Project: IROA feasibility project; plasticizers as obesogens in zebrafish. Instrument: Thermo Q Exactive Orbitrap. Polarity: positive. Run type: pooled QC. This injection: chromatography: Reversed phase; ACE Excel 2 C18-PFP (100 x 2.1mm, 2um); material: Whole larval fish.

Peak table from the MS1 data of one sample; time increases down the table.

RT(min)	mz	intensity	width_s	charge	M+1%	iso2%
8.77	475.185	6.3e5	2	1	25	5
8.77	298.096	4.8e5	3	1	14	-
8.77	141.563	2.8e5	2	-	-	-
8.77	257.080	2.3e5	2	1	13	-
8.77	150.568	2.2e5	2	2	23	-
8.77	147.049	2.2e5	2	-	-	-
8.77	157.538	1.9e5	2	2	27	-
8.77	170.996	1.8e5	2	-	-	-
8.77	162.076	1.8e5	2	2	27	-
8.77	160.553	1.7e5	2	-	-	-
8.77	347.152	1.6e5	1	-	-	-
8.78	155.107	1.1e6	2	1	9	-
8.78	263.085	3.3e5	2	1	14	-
8.78	212.023	3.2e5	2	-	-	-
8.78	111.541	2.8e5	4	-	-	-
8.78	313.060	2.4e5	2	-	-	-
8.78	138.044	2.2e5	2	-	-	-
8.78	503.183	1.5e5	2	1	29	-
8.78	146.117	1.4e5	2	-	-	-
8.78	208.096	7.4e5	2	1	10	22
8.78	150.053	4.0e5	3	-	-	-
8.78	111.080	1.5e5	3	-	-	-
8.78	107.049	3.7e5	2	1	7	-
8.79	180.159	1.2e6	3	1	9	-
8.79	153.091	2.7e5	3	1	15	-
8.79	193.084	1.4e5	2	-	-	-
8.79	107.070	1.2e6	3	1	5	-
8.79	89.060	3.9e5	3	-	-	-
8.80	208.190	4.3e5	3	1	11	-
8.80	130.562	2.9e5	3	-	-	-
8.80	142.070	2.1e5	3	-	-	-
8.80	213.160	2.0e5	2	-	-	-
8.80	156.042	1.8e5	24	-	-	-
8.80	194.175	1.6e5	3	-	-	-
8.81	404.555	2.5e5	5	3	79	-
8.82	89.507	2.0e5	2	-	-	-
8.82	70.012	9.5e5	47	-	-	-
8.82	319.128	3.2e5	2	1	17	-
8.84	155.106	1.1e6	2	1	9	-
8.84	137.096	3.7e5	2	1	10	-
8.84	147.062	2.5e5	2	-	-	-
8.84	158.570	1.6e5	2	2	16	-
8.84	146.060	1.7e5	2	-	-	-
8.84	119.086	1.7e5	2	-	-	-
8.85	329.156	4.7e5	2	1	15	-
8.85	168.541	3.6e5	2	2	16	-
8.85	159.536	2.3e5	2	2	15	-
8.85	313.162	2.0e5	3	1	14	-
8.85	279.083	1.9e5	2	1	16	-
8.85	180.049	3.6e5	2	2	18	-
8.86	153.091	6.3e5	3	1	11	-
8.86	230.138	1.3e5	2	1	12	-
8.86	235.094	3.3e5	3	1	12	-
8.86	285.130	1.5e5	2	-	-	-
8.86	209.117	1.4e5	5	-	-	-
8.88	89.507	2.0e5	3	-	-	-
8.88	251.126	1.5e5	4	1	15	-
8.88	139.076	7.0e5	2	1	9	-
8.88	253.104	2.5e5	4	1	11	-
8.88	231.123	1.6e5	2	1	12	-
8.89	268.189	1.3e5	2	1	20	-
8.90	256.014	1.2e6	2	1	8	64
8.90	245.137	1.6e5	2	1	16	-
8.91	238.107	2.8e5	2	1	15	-
8.92	89.507	2.0e5	4	-	-	-
8.92	283.007	5.1e5	2	1	12	92
8.92	216.159	1.5e5	2	1	12	-
8.93	213.112	1.5e5	6	1	13	-
8.93	201.112	2.3e5	5	1	11	-
8.93	313.154	1.5e5	2	1	17	-
8.94	239.088	7.2e5	3	1	11	-
8.94	271.115	5.5e5	2	1	14	-
8.94	217.107	4.4e5	3	1	10	-
8.94	341.157	1.8e5	3	1	18	-
8.94	234.133	1.4e5	2	-	-	-
8.94	155.106	5.8e5	3	1	10	-
8.95	137.096	2.3e5	3	1	11	-
8.96	196.060	8.2e5	2	1	10	-
8.96	158.534	1.6e5	2	2	14	-
8.96	121.028	2.5e5	2	1	8	-
8.96	264.196	2.1e5	2	1	18	-
8.97	190.083	5.5e5	2	1	11	-
8.97	452.739	3.2e5	3	2	52	-
8.97	167.106	4.2e5	3	1	10	6
8.97	185.128	3.3e5	2	1	11	-
8.97	168.102	2.3e5	2	1	11	-
8.97	185.023	1.5e5	47	-	-	-
8.98	112.018	2.8e5	48	-	-	-
8.98	111.117	2.2e5	2	1	9	-
8.98	238.099	2.0e5	2	1	16	31
8.98	309.226	1.5e5	5	1	16	-
8.98	183.102	1.4e5	8	1	15	-
8.98	129.127	8.0e5	2	1	8	-
8.98	285.130	1.8e5	3	1	13	-
8.99	153.054	3.0e5	6	1	9	-
8.99	89.507	2.0e5	4	-	-	-
8.99	91.024	2.0e5	25	-	-	-
9.00	229.143	2.4e5	2	1	10	-
9.00	304.211	4.8e5	2	1	17	-
9.01	94.045	6.0e5	93	-	-	-
